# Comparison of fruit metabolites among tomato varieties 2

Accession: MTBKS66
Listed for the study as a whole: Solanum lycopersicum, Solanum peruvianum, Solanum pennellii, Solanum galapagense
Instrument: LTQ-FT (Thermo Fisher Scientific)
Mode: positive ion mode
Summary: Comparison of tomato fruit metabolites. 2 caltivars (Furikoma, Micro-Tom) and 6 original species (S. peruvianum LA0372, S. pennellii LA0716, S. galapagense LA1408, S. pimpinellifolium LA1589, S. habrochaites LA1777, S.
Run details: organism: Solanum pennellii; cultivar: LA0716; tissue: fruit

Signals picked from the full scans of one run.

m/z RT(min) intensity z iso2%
657.244 24.73 1.8e4 - -
235.183 24.76 3.0e4 - -
378.040 24.79 2.9e4 - -
381.035 24.82 2.6e4 - -
807.345 24.85 9.8e4 1 -
517.780 24.87 1.3e4 2 -
379.039 24.90 5.7e4 - -
236.185 24.90 4.9e4 - -
207.159 24.93 2.9e4 - -
224.186 24.96 9.2e4 1 -
249.206 24.96 3.0e4 - -
541.281 24.99 2.1e4 - -
1287.443 24.99 1.7e4 1 -
207.159 25.03 9.7e4 - -
252.217 25.03 4.6e4 - -
229.141 25.03 1.5e4 - -
1149.498 25.03 1.3e4 2 -
224.186 25.06 1.4e5 1 -
517.127 25.06 1.3e5 1 10
696.194 25.06 6.9e4 1 -
1357.267 25.06 6.2e4 1 -
408.073 25.06 2.4e4 - -
499.124 25.06 1.5e4 - -
680.193 25.06 1.2e4 - -
455.264 25.12 9.8e4 - -
653.208 25.12 7.3e4 - -
266.233 25.12 3.3e4 - -
455.259 25.12 1.5e4 - -
653.195 25.12 1.1e4 - -
143.118 25.19 1.6e4 - -
266.233 25.22 3.7e4 - -
239.212 25.25 1.7e4 - -
236.184 25.28 5.2e4 - -
142.098 25.31 7.4e4 - -
207.159 25.31 2.0e4 - -
335.168 25.34 3.8e4 - -
195.088 25.34 1.2e4 - -
380.033 25.37 1.1e5 - -
379.039 25.37 5.9e4 - -
236.184 25.37 5.7e4 - -
198.185 25.37 1.3e4 - -
378.040 25.40 2.9e4 - -
1031.474 25.40 1.6e4 1 -
335.170 25.43 1.5e5 1 -
382.029 25.43 1.3e4 - -
507.150 25.49 2.4e4 - -
517.127 25.49 2.1e4 - -
679.179 25.49 1.5e4 - -
517.134 25.53 1.1e5 1 -
679.152 25.53 4.7e4 1 -
249.206 25.53 3.3e4 - -
696.193 25.53 3.2e4 - -
335.171 25.59 8.9e4 - -
317.159 25.59 3.1e4 - -
540.604 25.59 1.2e4 - -
377.041 25.62 6.4e4 - -
639.192 25.65 1.2e5 1 -
619.208 25.65 6.5e4 - -
379.039 25.65 6.4e4 1 -
965.459 25.65 5.2e4 - -
352.197 25.69 2.3e4 - -
284.128 25.75 1.9e4 - -
142.098 25.77 6.5e4 - -
521.158 25.77 3.7e4 - -
198.185 25.77 1.4e4 - -
236.184 25.83 5.6e4 - -
469.354 25.83 2.0e4 - -
817.385 25.83 1.3e4 - -
143.118 25.83 1.3e4 - -
799.375 25.86 1.5e4 - -
266.233 25.89 3.7e4 - -
256.588 25.89 1.5e4 - -
686.360 25.92 3.2e4 - -
943.444 25.92 2.4e4 1 -
248.602 25.92 1.9e4 - -
639.338 25.92 1.8e4 - -
451.139 25.92 1.7e4 - -
977.497 25.94 1.9e4 - -
309.998 25.94 1.5e4 - -
379.038 26.00 6.6e4 - -
517.780 26.00 1.5e4 - -
308.001 26.00 1.4e4 - -
657.348 26.00 1.3e4 - -
257.175 26.03 2.5e4 - -
249.206 26.06 2.9e4 - -
469.354 26.06 2.2e4 - -
239.212 26.06 1.9e4 - -
224.186 26.09 2.1e4 - -
578.405 26.09 1.3e4 - -
195.088 26.14 1.2e4 - -
627.270 26.17 5.9e4 - -
922.411 26.17 2.9e4 - -
625.176 26.20 6.3e4 - -
818.914 26.20 1.2e4 - -
810.432 26.20 1.1e4 2 -
317.159 26.25 8.1e4 - -
609.171 26.25 6.4e4 1 -
519.149 26.28 4.0e4 - -
378.040 26.28 2.9e4 - -
540.604 26.28 1.3e4 - -
381.035 26.31 2.4e4 - -
142.097 26.34 6.3e4 - -
663.170 26.40 8.6e4 1 -
501.139 26.40 2.9e4 - -
663.159 26.40 1.2e4 - -
207.159 26.40 1.2e4 - -
198.185 26.43 1.6e4 - -
335.170 26.46 3.9e4 - -
376.042 26.49 3.6e4 - -
493.207 26.49 3.1e4 - -
317.162 26.51 2.2e4 - -
381.036 26.51 2.0e4 - -
977.497 26.51 1.6e4 2 -
256.588 26.51 1.5e4 - -
335.170 26.54 1.0e5 1 -
686.360 26.54 2.5e4 - -
378.041 26.54 2.3e4 - -
943.444 26.54 2.2e4 1 -
239.212 26.54 1.5e4 - -
1103.700 26.54 1.2e4 - -
236.184 26.57 5.6e4 - -
266.233 26.57 3.5e4 1 -
249.206 26.57 3.1e4 - -
473.326 26.57 2.1e4 - -
309.998 26.57 1.5e4 - -
142.097 26.59 6.4e4 - -
1117.611 26.59 1.7e4 - -
1117.360 26.59 1.4e4 - -
639.337 26.62 1.5e5 1 -
692.385 26.62 3.1e4 - -
657.348 26.62 2.9e4 - -
789.391 26.62 1.4e4 - -
265.143 26.65 6.4e4 - -
493.134 26.65 3.0e4 - -
639.326 26.65 2.2e4 - -
477.285 26.68 1.2e4 - -
265.143 26.71 1.0e5 - -
671.364 26.71 3.2e4 1 -
546.306 26.71 2.8e4 - -
724.411 26.71 1.9e4 - -
306.170 26.71 1.9e4 - -
689.374 26.71 1.7e4 - -
377.041 26.74 7.0e4 1 -
142.097 26.74 6.8e4 - -
469.354 26.74 2.8e4 - -
431.316 26.74 1.8e4 - -
207.159 26.77 1.6e4 - -
235.183 26.83 2.8e4 - -
611.287 26.86 2.6e4 - -
477.138 26.86 1.9e4 - -
671.327 26.86 1.8e4 - -
382.029 26.89 1.5e4 - -
578.405 26.92 1.2e4 - -
249.206 26.95 2.8e4 - -
625.254 26.95 1.7e4 - -
541.615 26.95 1.3e4 - -
143.118 26.95 1.2e4 - -
1197.588 27.01 3.0e4 - -
266.232 27.04 3.0e4 - -
1034.554 27.04 3.0e4 1 -
517.780 27.07 1.4e4 - -
1108.552 27.10 2.5e4 - -
810.376 27.10 1.2e4 - -
540.947 27.13 5.7e4 - -
378.038 27.16 3.1e4 - -
507.149 27.16 3.0e4 - -
379.039 27.19 5.7e4 - -
641.249 27.19 1.7e4 - -
380.033 27.22 1.2e5 1 -
239.212 27.25 1.6e4 - -
540.604 27.28 1.6e4 - -
249.206 27.37 2.9e4 - -
1113.109 27.37 2.5e4 2 -
1113.861 27.37 2.0e4 - -
224.186 27.37 1.9e4 - -
142.098 27.41 5.4e4 - -
1113.360 27.41 3.4e4 - -
308.001 27.41 1.6e4 - -
507.150 27.43 7.0e4 - -
266.233 27.43 3.6e4 - -
507.143 27.43 1.2e4 - -
198.185 27.43 1.2e4 - -
379.038 27.46 6.8e4 - -
236.184 27.46 6.0e4 - -
803.406 27.46 2.8e4 1 -
785.395 27.49 2.6e4 1 -
142.097 27.55 6.7e4 - -
451.160 27.55 1.2e4 - -
380.032 27.58 1.3e5 - -
236.184 27.61 5.7e4 - -
810.376 27.61 1.3e4 - -
373.186 27.64 1.9e4 - -
224.185 27.64 1.6e4 - -
331.175 27.74 1.9e4 - -
376.042 27.77 3.2e4 - -
236.184 27.79 5.5e4 - -
198.185 27.79 1.7e4 - -
378.038 27.82 3.1e4 - -
380.032 27.88 1.2e5 - -
198.185 27.94 1.3e4 - -
